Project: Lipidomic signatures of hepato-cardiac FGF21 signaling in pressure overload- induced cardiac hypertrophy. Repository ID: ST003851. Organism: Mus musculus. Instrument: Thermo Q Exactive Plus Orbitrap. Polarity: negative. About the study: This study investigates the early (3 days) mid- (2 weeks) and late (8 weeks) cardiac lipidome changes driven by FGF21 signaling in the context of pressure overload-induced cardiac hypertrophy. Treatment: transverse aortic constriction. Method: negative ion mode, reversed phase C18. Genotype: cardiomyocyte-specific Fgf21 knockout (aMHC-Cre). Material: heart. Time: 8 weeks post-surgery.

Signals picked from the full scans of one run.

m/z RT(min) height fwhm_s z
180.858 0.51 9.6e5 6 -
177.859 0.51 6.2e5 6 -
178.858 0.51 6.0e5 24 -
174.860 0.51 5.7e5 6 -
212.849 0.51 5.0e5 6 -
180.972 0.54 4.1e5 5 -
205.013 0.58 5.9e6 7 -
202.939 0.58 4.5e5 9 -
201.940 0.58 4.2e5 9 -
198.941 0.58 4.0e5 9 -
162.892 0.59 2.1e6 8 -
159.893 0.59 1.3e6 7 -
160.891 0.59 1.3e6 12 -
156.894 0.59 1.3e6 10 -
164.894 0.59 9.4e5 9 -
161.893 0.59 8.6e5 10 -
158.892 0.59 7.7e5 12 -
202.926 0.59 4.9e5 5 -
189.888 0.59 4.5e5 36 -
158.885 0.59 4.3e5 7 -
187.888 0.62 7.9e5 11 -
188.887 0.62 7.7e5 28 -
184.889 0.62 6.8e5 30 -
222.878 0.62 5.4e5 38 -
186.887 0.62 5.3e5 12 -
171.065 0.62 3.9e5 6 -
158.977 0.66 3.2e6 9 1
242.906 0.66 2.0e6 38 -
243.906 0.66 4.9e5 37 -
159.978 0.66 4.5e5 10 1
272.959 0.66 4.2e5 8 -
199.850 0.69 1.0e6 10 -
159.893 0.69 6.6e5 35 -
246.824 0.72 9.5e5 37 -
309.171 0.73 1.7e6 4 -
265.148 0.73 8.7e5 4 -
293.176 0.74 7.0e7 4 1
236.105 0.74 1.6e7 4 1
221.154 0.74 8.6e6 4 -
200.858 0.74 3.1e6 38 -
297.153 0.74 2.1e6 4 1
220.146 0.74 1.2e6 4 -
409.096 0.74 1.2e6 4 -
393.102 0.74 1.1e6 4 -
431.184 0.74 5.3e5 3 -
258.901 0.74 4.5e5 37 -
195.138 0.77 1.7e6 4 -
239.128 0.77 1.5e6 4 1
293.171 0.77 1.3e6 5 1
240.825 0.80 5.5e5 37 -
311.169 0.81 2.6e6 5 1
336.856 0.81 5.1e5 36 -
199.850 0.83 8.8e5 9 -
160.891 0.83 6.7e5 8 -
244.823 0.85 6.5e5 36 -
187.888 0.85 4.8e5 155 -
161.893 0.85 4.1e5 14 -
243.824 0.87 6.2e5 37 -
325.185 0.90 2.7e6 5 1
612.331 0.92 8.1e6 4 1
508.268 0.94 1.1e7 6 1
524.278 0.95 5.4e6 4 1
588.331 0.97 2.5e6 6 1
564.331 0.99 1.0e7 8 1
552.274 0.99 1.1e6 4 1
500.279 1.00 6.5e5 4 -
339.200 1.01 1.7e6 7 1
422.328 1.02 8.3e5 3 1
476.278 1.02 5.7e5 5 1
243.899 1.04 7.5e5 21 -
199.850 1.06 8.6e5 19 -
244.897 1.06 5.5e5 25 -
184.889 1.06 4.1e5 15 -
188.887 1.08 4.5e5 10 -
464.278 1.15 2.6e7 5 1
160.891 1.16 6.1e5 20 -
156.894 1.18 5.1e5 6 -
473.283 1.21 7.7e5 4 1
540.330 1.23 5.0e7 4 1
480.310 1.23 1.4e6 4 1
1035.664 1.23 7.9e5 4 1
566.347 1.28 2.5e6 9 1
452.279 1.28 2.0e6 4 1
159.893 1.30 5.4e5 27 -
478.294 1.34 4.6e5 5 1
554.347 1.44 2.1e6 5 1
436.284 1.45 1.1e6 4 1
156.894 1.53 4.8e5 26 -
462.300 1.53 4.1e5 4 1
244.897 1.57 7.4e5 25 -
568.362 1.70 3.2e7 5 1
508.341 1.70 7.5e5 5 1
156.894 1.70 4.7e5 6 -
1091.727 1.70 3.9e5 5 1
480.310 1.79 3.4e6 5 1
199.850 1.90 1.1e6 13 -
325.185 1.92 1.1e6 68 -
507.150 1.92 4.8e5 3 1
198.903 1.92 4.3e5 17 -
216.853 1.92 4.2e5 24 -
198.864 1.92 4.0e5 35 -
582.378 2.04 6.2e5 6 1
464.315 2.08 7.4e5 6 1
379.159 2.11 4.1e5 4 1
188.887 2.25 4.6e5 94 -
156.894 2.37 5.6e5 60 -
465.304 2.43 4.9e5 5 1
596.394 2.47 9.3e5 5 1
184.889 2.54 3.9e5 66 -
358.178 2.68 5.1e5 4 -
355.159 2.69 4.6e5 4 -
200.858 2.80 7.0e6 7 -
158.974 2.80 4.4e6 5 1
242.906 2.80 4.2e6 7 1
535.181 2.80 3.6e6 5 1
473.221 2.80 3.1e6 5 1
532.182 2.80 2.7e6 5 -
533.180 2.80 2.5e6 5 -
457.227 2.80 2.4e6 5 -
529.183 2.80 2.3e6 5 1
534.182 2.80 1.8e6 5 -
325.185 2.80 1.8e6 14 1
199.850 2.80 1.7e6 14 -
201.858 2.80 1.6e6 7 1
258.901 2.80 1.1e6 7 -
150.888 2.80 1.0e6 5 -
243.906 2.80 9.0e5 7 1
198.864 2.80 7.8e5 7 -
297.153 2.80 7.8e5 8 1
216.853 2.80 7.5e5 7 -
159.974 2.80 4.9e5 6 -
381.175 2.80 4.9e5 5 -
217.878 2.80 4.9e5 36 -
204.940 2.80 4.6e5 16 -
723.595 2.80 4.6e5 5 1
489.216 2.80 4.4e5 5 -
152.885 2.80 3.9e5 5 -
217.878 3.18 5.0e5 90 -
198.903 3.23 8.3e5 106 -
244.897 3.24 2.2e6 106 -
199.850 3.32 7.4e5 3 -
243.899 3.37 3.1e6 116 -
865.503 3.37 2.6e6 4 1
199.850 3.40 7.8e5 4 -
199.850 3.43 7.7e5 3 -
407.248 3.46 3.2e6 4 1
841.503 3.54 7.0e5 5 1
204.940 3.54 4.2e5 48 -
199.850 3.56 7.7e5 7 -
867.519 3.59 5.4e5 4 1
245.895 3.60 1.2e6 118 -
199.850 3.63 1.0e6 10 -
383.190 3.63 4.6e5 4 -
817.504 3.64 3.9e6 4 1
199.850 3.79 8.5e5 3 -
188.887 3.79 4.6e5 41 -
187.888 3.80 4.3e5 32 -
184.889 3.82 4.0e5 51 -
793.503 3.83 7.3e5 4 1
199.850 3.84 7.5e5 3 -
244.823 3.94 7.5e5 125 -
199.850 3.95 8.0e5 8 -
769.503 3.96 2.4e6 6 1
243.824 4.00 7.7e5 188 -
156.894 4.00 5.7e5 50 -
184.889 4.00 4.0e5 6 -
184.889 4.08 4.1e5 51 -
325.185 4.10 1.1e6 53 -
190.887 4.10 7.7e5 135 -
240.825 4.10 6.9e5 189 -
248.826 4.10 4.6e5 188 -
161.884 4.10 4.3e5 138 -
333.857 4.10 3.9e5 188 -
246.824 4.11 1.1e6 125 -
336.856 4.11 6.1e5 125 -
188.887 4.11 4.8e5 13 -
245.824 4.11 4.6e5 188 -
199.850 4.14 8.5e5 17 -
872.546 4.20 2.5e6 6 1
160.891 4.24 6.3e5 182 -
188.887 4.24 4.8e5 19 -
334.856 4.24 4.4e5 188 -
857.519 4.27 6.8e5 4 1
819.519 4.30 8.5e5 6 1
160.891 4.33 5.9e5 10 -
922.562 4.41 2.0e6 6 1
199.850 4.41 8.4e5 12 -
844.514 4.41 4.7e5 7 1
242.823 4.41 4.6e5 125 -
204.940 4.41 4.2e5 47 -
784.493 4.43 5.0e6 5 1
848.546 4.48 1.6e6 7 1
199.850 4.50 7.5e5 3 -
881.520 4.55 1.5e6 5 1
822.530 4.56 2.1e6 6 1
199.850 4.59 7.7e5 14 -
769.503 4.61 4.3e5 6 1
824.546 4.64 3.7e6 6 1
834.509 4.66 8.0e5 5 1
745.551 4.68 2.0e6 7 1
